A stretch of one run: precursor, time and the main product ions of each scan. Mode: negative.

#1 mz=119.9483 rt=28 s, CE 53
peak_mz;Rel. Int.
50.8220;1
52.4692;1
61.9884;100
66.5571;1
86.4726;1
86.5273;1
91.9919;3
107.9566;1

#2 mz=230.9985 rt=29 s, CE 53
peak_mz;Rel. Int.
57.9745;18
68.9959;100
84.9996;19
91.9905;32
171.1319;22

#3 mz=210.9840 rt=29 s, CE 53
peak_mz;Rel. Int.
52.7284;45
52.9458;41
91.9912;100
94.0157;52
105.2706;48
128.7194;52
129.6889;51
153.4989;50

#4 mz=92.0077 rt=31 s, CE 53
peak_mz;Rel. Int.
51.2293;82
54.9129;84
60.4151;98
87.2707;100

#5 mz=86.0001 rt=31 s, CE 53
peak_mz;Rel. Int.
58.1208;6
66.3002;6
86.0002;100

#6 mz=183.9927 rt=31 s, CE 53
peak_mz;Rel. Int.
68.9959;100
69.9993;54
91.9901;4
112.9872;13
113.9906;22

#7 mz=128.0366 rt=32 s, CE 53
peak_mz;Rel. Int.
51.9236;10
56.7614;12
57.7660;11
68.9632;15
71.2517;15
84.6803;15
128.0366;100

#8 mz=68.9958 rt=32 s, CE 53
peak_mz;Rel. Int.
51.0502;74
53.8688;70
58.7083;84
66.9896;100

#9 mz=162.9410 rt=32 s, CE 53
peak_mz;Rel. Int.
61.9883;100
91.9916;3
112.1375;4

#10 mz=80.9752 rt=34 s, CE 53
peak_mz;Rel. Int.
59.5966;100
70.8062;93

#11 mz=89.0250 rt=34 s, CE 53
peak_mz;Rel. Int.
50.1290;9
54.6424;10
56.2886;10
60.3762;11
69.0556;9
72.3160;10
89.0251;100

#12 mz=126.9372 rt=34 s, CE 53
peak_mz;Rel. Int.
56.3682;8
75.4205;8
81.4608;9
82.9466;100
83.1788;7
91.9883;8
114.1785;10

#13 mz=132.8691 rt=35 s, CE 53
peak_mz;Rel. Int.
68.9959;100
71.0140;21
91.9916;14
99.8680;8
112.9871;18
115.0052;31
130.1343;7
132.8693;96

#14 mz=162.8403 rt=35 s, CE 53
peak_mz;Rel. Int.
55.6103;3
57.4027;3
57.8627;3
59.4287;3
61.9883;100
64.6524;3
94.4744;4
107.7332;3
108.1799;3
122.5614;4
162.8407;24

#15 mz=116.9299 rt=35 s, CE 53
peak_mz;Rel. Int.
63.9748;4
64.0536;5
65.0720;4
73.0298;34
91.9880;5
99.9268;100
110.9795;5
116.9300;48

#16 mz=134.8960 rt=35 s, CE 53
peak_mz;Rel. Int.
65.0145;35
70.9902;15
92.0263;67
99.9270;81
134.8958;100

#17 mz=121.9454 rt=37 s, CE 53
peak_mz;Rel. Int.
57.6168;3
61.9883;100
63.3809;3
64.3047;3
66.5599;4
82.7697;4
84.9136;4
86.7132;4
89.3842;4

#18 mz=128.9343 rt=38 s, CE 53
peak_mz;Rel. Int.
68.5489;14
79.4478;17
84.9437;100
91.9919;24
105.6269;18

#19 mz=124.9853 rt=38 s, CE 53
peak_mz;Rel. Int.
52.2173;3
55.8867;4
61.9883;100
74.2554;4
91.9894;7
95.6883;5
95.7152;4
96.9612;16
119.3852;5

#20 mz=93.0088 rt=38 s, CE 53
peak_mz;Rel. Int.
64.0880;22
65.0144;55
65.9986;46
93.0103;100

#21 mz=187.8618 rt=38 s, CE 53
peak_mz;Rel. Int.
61.9883;100
91.9902;13
136.1202;14
141.8696;47
159.8807;25
159.8942;10

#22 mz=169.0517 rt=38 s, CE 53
peak_mz;Rel. Int.
60.0794;50
77.8813;50
83.0143;66
91.9907;100
169.0530;72

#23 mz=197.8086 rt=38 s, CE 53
peak_mz;Rel. Int.
61.9883;37
81.9740;17
162.8404;100
197.8084;24

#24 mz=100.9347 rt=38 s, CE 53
peak_mz;Rel. Int.
76.7997;94
90.3740;100

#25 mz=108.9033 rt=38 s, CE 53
peak_mz;Rel. Int.
91.9917;100

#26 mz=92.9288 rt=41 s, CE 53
peak_mz;Rel. Int.
51.0036;23
65.0148;100
65.9988;39
92.9292;56

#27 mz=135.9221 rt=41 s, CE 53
peak_mz;Rel. Int.
61.9884;100
62.6083;9
109.2630;10

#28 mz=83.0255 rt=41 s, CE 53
peak_mz;Rel. Int.
64.1206;10
64.6974;12
66.1412;11
70.3660;12
83.0256;100

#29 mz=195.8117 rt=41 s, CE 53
peak_mz;Rel. Int.
50.4046;20
52.2466;23
56.5045;23
63.6917;23
64.1003;28
70.6592;25
82.2903;26
84.7445;22
91.9920;54
113.2781;26
117.6646;25
160.8439;100
195.8129;41

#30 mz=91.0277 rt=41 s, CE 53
peak_mz;Rel. Int.
51.8243;78
59.6583;87
62.7435;97
64.8835;87
65.1034;91
65.7902;92
82.9056;100

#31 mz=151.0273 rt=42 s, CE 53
peak_mz;Rel. Int.
58.3667;79
59.5782;70
66.5268;74
83.1918;76
91.9911;100

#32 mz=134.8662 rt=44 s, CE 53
peak_mz;Rel. Int.
53.0570;8
65.0147;17
74.9488;9
77.0871;9
92.0265;22
99.9273;43
134.8669;100

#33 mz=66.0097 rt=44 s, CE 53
peak_mz;Rel. Int.
57.2169;2
62.7321;2
66.0099;100

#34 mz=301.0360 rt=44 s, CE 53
peak_mz;Rel. Int.
50.0200;8
60.9751;11
62.9707;30
76.9705;29
78.9661;85
80.9821;12
90.8750;9
91.9877;33
91.9942;41
94.9815;27
96.9774;100
106.9981;14
108.9941;36
130.9821;37
134.9932;86
136.9894;14
139.0203;11
141.0033;18
150.9883;39
209.0100;63
229.0158;62
230.0933;10
301.0360;62

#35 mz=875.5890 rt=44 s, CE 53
peak_mz;Rel. Int.
79.9578;100
80.9656;23
91.9883;1
124.9893;2
152.0127;1
710.2602;1
875.5942;9

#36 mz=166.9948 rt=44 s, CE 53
peak_mz;Rel. Int.
58.9588;17
68.9959;100
92.7156;17
107.9265;18
157.2887;22

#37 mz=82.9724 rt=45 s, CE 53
peak_mz;Rel. Int.
58.3277;100
68.4366;93

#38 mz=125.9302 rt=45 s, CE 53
peak_mz;Rel. Int.
52.0301;18
91.9884;100
91.9947;54
125.9307;54

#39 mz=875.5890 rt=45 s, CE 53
peak_mz;Rel. Int.
79.9577;100
80.9657;23
91.9896;12
124.9892;2
126.8725;2
193.7899;2
286.0246;2
530.2213;2
705.7484;2
711.2898;2
780.2313;2

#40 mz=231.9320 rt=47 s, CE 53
peak_mz;Rel. Int.
52.9607;41
56.9509;44
61.9885;65
67.8925;47
91.9926;100
99.9269;93
113.0697;51
116.0714;53
152.1512;48

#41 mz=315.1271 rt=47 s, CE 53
peak_mz;Rel. Int.
79.9578;63
80.9660;3
91.9920;11
95.9533;100
96.9611;41
148.0543;8
205.1247;9
220.1475;9
315.1276;19

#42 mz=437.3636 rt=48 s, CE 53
peak_mz;Rel. Int.
79.9579;20
91.9913;100
296.9487;23
437.3654;57

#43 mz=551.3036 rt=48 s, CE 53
peak_mz;Rel. Int.
79.9579;17
85.0593;4
87.8629;3
96.9612;100
551.3040;8

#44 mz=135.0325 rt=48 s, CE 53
peak_mz;Rel. Int.
65.0146;33
91.9880;35
91.9930;65
92.0262;100
99.9268;87
122.8677;33
135.0327;69

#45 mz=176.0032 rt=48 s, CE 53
peak_mz;Rel. Int.
53.9333;21
61.9051;24
91.9913;33
96.0465;100
157.0927;25

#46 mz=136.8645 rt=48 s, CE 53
peak_mz;Rel. Int.
59.7315;26
75.2903;32
83.9005;28
100.4823;28
109.4203;35
136.8640;100

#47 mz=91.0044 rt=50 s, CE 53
peak_mz;Rel. Int.
50.0356;75
61.1179;90
70.1514;100
70.2969;88
77.7932;100
79.1630;94

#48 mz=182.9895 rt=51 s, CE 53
peak_mz;Rel. Int.
68.9958;100
112.9869;26

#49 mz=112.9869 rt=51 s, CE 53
peak_mz;Rel. Int.
68.9958;100
91.9888;1
91.9934;1
112.9869;4

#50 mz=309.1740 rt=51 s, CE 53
peak_mz;Rel. Int.
61.9314;3
79.9578;50
80.9656;5
91.9881;5
91.9931;9
95.9532;24
96.9612;100
178.2002;4
275.9646;4
309.1753;28

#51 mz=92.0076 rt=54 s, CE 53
peak_mz;Rel. Int.
66.5087;76
67.4499;100
72.6513;94

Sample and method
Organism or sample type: Mus musculus
MS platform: Thermo Q Exactive Orbitrap
Dose: 3 µg per mouse
Treatment: intracerebroventricular leptin
Time: 4 h after injection
Material: duodenum intestinal content
Run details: sample source: Intestinal content; treatment group: Leptin
Title: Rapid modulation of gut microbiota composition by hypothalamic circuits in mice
